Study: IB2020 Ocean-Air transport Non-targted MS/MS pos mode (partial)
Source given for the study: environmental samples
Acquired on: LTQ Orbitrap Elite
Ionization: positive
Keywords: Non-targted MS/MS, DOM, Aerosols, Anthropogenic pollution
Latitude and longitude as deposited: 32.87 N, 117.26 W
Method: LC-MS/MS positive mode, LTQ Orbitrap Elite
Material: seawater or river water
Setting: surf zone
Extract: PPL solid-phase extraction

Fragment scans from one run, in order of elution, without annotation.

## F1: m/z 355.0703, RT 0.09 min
63.081:5 73.047:8 82.037:5 91.057:100 114.074:10 118.936:5 160.884:5 233.814:5 251.008:5 260.845:5 268.977:33 270.181:5 285.009:75 286.989:15 303.018:39 341.025:5 355.068:81

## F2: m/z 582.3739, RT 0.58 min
80.947:50 82.945:14 90.977:7 96.921:34 98.919:13 164.920:32 200.860:12 206.893:15 208.892:13 210.889:8 216.922:30 222.879:100 224.877:26 232.909:10 258.818:10 260.815:16 262.915:15 270.798:8 270.866:8 272.945:12 278.897:14 280.837:79 282.834:42 290.868:12 328.826:8 338.794:25 338.857:9 340.793:28

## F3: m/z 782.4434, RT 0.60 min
80.947:25 82.944:9 138.906:4 140.904:3 196.864:23 198.861:31 200.859:5 222.879:4 254.823:63 256.820:100 258.817:45 272.797:3 282.835:3 312.781:14 314.779:34 316.775:20 370.741:9 372.737:33 374.733:25 376.729:4 430.695:10 432.690:14 434.694:3

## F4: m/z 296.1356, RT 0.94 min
180.101:7 250.070:1 260.091:1 278.060:1 278.103:2 279.097:1 296.134:100

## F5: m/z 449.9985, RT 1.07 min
59.060:21 188.070:6 220.041:5 221.050:56 264.032:7 265.040:100 432.085:4 432.142:6 449.999:21

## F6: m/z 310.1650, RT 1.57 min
122.071:6 150.076:11 178.085:6 206.081:8 207.112:7 221.128:6 222.112:6 223.108:6 247.109:13 248.091:9 249.124:14 250.107:10 251.103:14 252.085:7 265.084:8 265.118:37 266.101:11 267.132:16 269.113:7 275.101:20 276.086:11 279.101:6 283.128:6 293.077:21 293.112:100 293.161:86 294.096:26 294.134:7

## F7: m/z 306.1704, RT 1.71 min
185.137:4 217.098:4 245.092:3 245.128:12 247.111:5 261.088:9 261.123:15 262.107:5 263.104:4 263.138:8 265.120:4 271.071:5 271.109:8 272.091:5 279.103:6 279.133:9 289.083:18 289.119:100 289.154:7 290.100:7

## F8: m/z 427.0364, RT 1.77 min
212.055:4 213.087:4 239.104:4 241.118:4 244.081:6 251.102:3 253.119:5 257.076:4 269.113:100 271.128:43 283.128:5 285.108:7 299.123:15 300.131:5 363.119:3 391.110:4 409.115:4 409.233:8 427.036:80

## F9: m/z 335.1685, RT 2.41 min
271.111:11 273.124:20 275.104:13 289.119:62 290.100:11 291.132:15 299.102:23 300.086:10 303.132:26 307.128:19 317.072:13 317.111:100 317.147:50 318.096:10 318.134:10

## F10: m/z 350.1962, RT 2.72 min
291.132:1 332.110:1 332.152:1 332.186:3 333.107:2 333.145:1 350.196:100

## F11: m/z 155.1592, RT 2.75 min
91.054:17 92.060:28 121.098:77 155.159:100

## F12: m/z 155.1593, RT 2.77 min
91.054:18 92.060:28 121.098:75 155.159:100

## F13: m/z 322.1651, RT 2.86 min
154.086:1 262.106:1 276.121:1 277.119:1 304.082:1 304.119:1 304.156:1 305.114:1 305.150:1 322.166:100

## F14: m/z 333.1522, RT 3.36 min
333.152:100

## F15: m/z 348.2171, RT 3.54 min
330.132:1 348.216:100

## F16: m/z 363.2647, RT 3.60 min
363.202:19 363.264:100

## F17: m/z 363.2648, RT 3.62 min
318.133:1 346.128:1 346.164:1 363.264:100

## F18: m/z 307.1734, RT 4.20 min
185.136:100 186.140:8 307.173:70

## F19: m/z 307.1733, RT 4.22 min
185.136:100 186.140:8 307.173:76

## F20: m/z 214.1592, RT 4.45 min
213.070:1 214.159:100 214.186:5

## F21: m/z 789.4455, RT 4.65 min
184.073:1 789.443:100

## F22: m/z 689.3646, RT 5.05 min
190.122:31 191.126:5 220.133:13 221.136:2 248.128:26 249.131:4 307.165:3 533.283:1 615.362:20 616.365:9 617.370:1 689.363:100

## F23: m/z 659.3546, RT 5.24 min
176.107:31 177.111:6 206.117:5 234.112:5 585.353:22 586.356:15 587.358:3 659.353:100

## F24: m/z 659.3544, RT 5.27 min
176.107:21 177.111:2 184.074:1 206.117:3 234.112:4 585.352:22 586.355:6 659.353:100

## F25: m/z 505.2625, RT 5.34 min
86.096:3 107.086:1 109.065:2 122.096:2 123.080:1 135.081:2 140.107:4 145.100:1 151.076:1 161.097:1 173.095:1 175.075:1 181.086:1 187.112:1 191.107:1 199.180:4 227.176:2 245.118:1 377.222:2 381.169:1 427.177:1 443.202:2 459.202:2 469.227:1 473.177:1 487.197:4 487.322:2 505.258:100

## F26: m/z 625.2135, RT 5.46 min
133.088:5 134.096:4 152.107:6 303.206:5 312.195:4 451.294:4 461.279:7 479.289:100 480.296:5 497.299:13 607.200:6 625.207:24

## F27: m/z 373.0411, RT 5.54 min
135.081:8 175.099:18 175.112:7 201.092:8 201.113:10 202.124:8 227.108:7 229.108:26 253.123:8 267.138:14 281.155:19 285.150:9 295.134:13 299.165:11 309.149:19 309.186:13 311.164:8 313.144:14 313.181:12 327.125:8 327.160:33 327.197:18 329.175:14 337.145:11 337.181:14 355.155:36 355.192:31 356.013:100

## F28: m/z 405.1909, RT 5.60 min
161.096:4 177.091:4 241.122:4 281.152:4 295.171:4 299.129:4 299.165:7 301.143:4 313.145:4 313.181:4 323.165:5 327.160:5 341.140:5 341.176:10 343.154:3 343.187:4 345.134:5 345.172:5 359.150:5 359.187:11 361.163:7 361.200:3 369.171:8 373.123:4 387.140:10 387.183:16 387.231:4 405.192:100

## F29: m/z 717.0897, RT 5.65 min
96.080:5 114.091:30 194.081:4 427.258:21 445.269:53 463.280:100

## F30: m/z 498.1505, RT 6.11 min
218.190:4 229.182:10 270.222:4 271.229:100 272.233:20 303.219:12 329.198:8 342.206:3 371.245:7 498.148:4

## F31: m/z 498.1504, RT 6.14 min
218.190:4 229.182:10 270.221:5 271.229:100 272.236:4 303.219:12 329.198:8 342.206:4 371.245:7 498.146:4

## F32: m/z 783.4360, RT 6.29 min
104.106:2 156.101:2 184.073:6 251.114:2 264.122:3 308.148:2 378.226:2 655.396:4 656.390:2 783.431:100

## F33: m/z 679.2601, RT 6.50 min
156.102:3 167.106:3 227.167:4 471.336:18 489.346:100 507.356:9 617.256:27 635.264:3

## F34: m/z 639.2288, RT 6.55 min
133.089:6 145.101:4 152.107:3 161.097:3 173.096:14 234.149:4 303.206:11 315.206:4 326.212:15 413.279:10 475.292:5 493.305:100 494.310:6 511.316:17 557.184:5

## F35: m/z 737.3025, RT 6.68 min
214.158:36 229.182:32 256.205:13 328.260:3 342.279:12 477.346:16 491.359:4 529.370:4 547.388:8 549.362:4 591.376:11 609.388:100 737.292:34

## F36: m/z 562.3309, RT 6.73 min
143.117:1 144.120:1 154.121:1 156.101:8 184.072:1 208.132:1 220.132:1 230.137:1 344.160:1 452.270:1 458.199:1 470.284:3 487.298:1 488.294:16 508.298:1 526.310:7 544.321:20 562.332:100

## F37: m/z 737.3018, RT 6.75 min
214.158:14 229.182:15 256.206:6 342.277:6 477.346:8 547.385:4 591.379:9 609.387:96 610.391:21 737.298:100

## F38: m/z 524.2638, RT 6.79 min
300.233:1 302.248:1 394.237:5 395.240:1 420.253:13 421.256:4 436.247:16 437.251:4 464.243:5 465.247:1 505.343:2 506.344:2 524.266:100

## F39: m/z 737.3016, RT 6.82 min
53.046:4 57.033:4 59.937:4 145.841:5 150.131:5 156.101:7 156.821:4 158.853:4 166.155:4 184.073:9 214.158:9 223.134:5 229.182:10 328.702:5 422.285:5 443.450:4 477.344:5 479.355:6 527.334:8 591.376:11 609.389:100

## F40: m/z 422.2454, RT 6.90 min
354.242:4 390.219:100 391.222:21 422.245:18

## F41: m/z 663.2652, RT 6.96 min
56.998:5 91.879:5 99.096:6 152.817:6 422.382:6 465.739:6 491.362:100 556.213:6 565.845:6 596.684:7 619.273:38 663.259:9

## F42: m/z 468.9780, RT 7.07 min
169.013:5 174.068:12 175.075:5 186.016:2 300.972:1 324.062:1 326.952:1 327.049:1 342.073:2 468.978:100

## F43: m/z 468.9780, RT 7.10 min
169.013:6 174.067:12 175.075:5 186.016:2 300.972:1 324.063:1 326.950:1 327.051:1 342.073:1 468.977:100

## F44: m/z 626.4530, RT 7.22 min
67.089:10 608.437:60 609.443:100 626.453:95

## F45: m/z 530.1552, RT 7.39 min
214.159:100 341.003:72 530.154:42

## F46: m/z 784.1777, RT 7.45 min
184.073:7 236.149:37 492.330:9 510.342:48 528.352:100 656.261:8 724.423:5

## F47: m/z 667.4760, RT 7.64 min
209.077:1 463.376:4 464.377:1 553.404:1 554.409:1 649.462:4 650.470:2 667.474:100

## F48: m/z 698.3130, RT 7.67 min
95.085:4 156.102:44 195.138:5 196.132:8 208.169:5 235.169:4 236.165:5 264.195:6 282.206:33 292.190:7 300.216:15 310.201:36 322.237:12 328.211:15 410.117:6 438.115:4 442.333:4 460.341:14 478.352:24 496.362:9 498.355:5 516.367:38 534.378:100 535.381:4 552.388:82 570.399:53 662.290:5 680.300:8

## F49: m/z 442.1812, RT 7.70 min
95.085:10 236.147:11 248.237:23 278.247:100 296.256:19 406.155:12 412.354:15

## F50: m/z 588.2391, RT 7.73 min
236.149:5 442.315:17 443.318:4 460.326:100 461.329:25

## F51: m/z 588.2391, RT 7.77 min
442.315:11 460.326:100 461.329:26 588.237:4
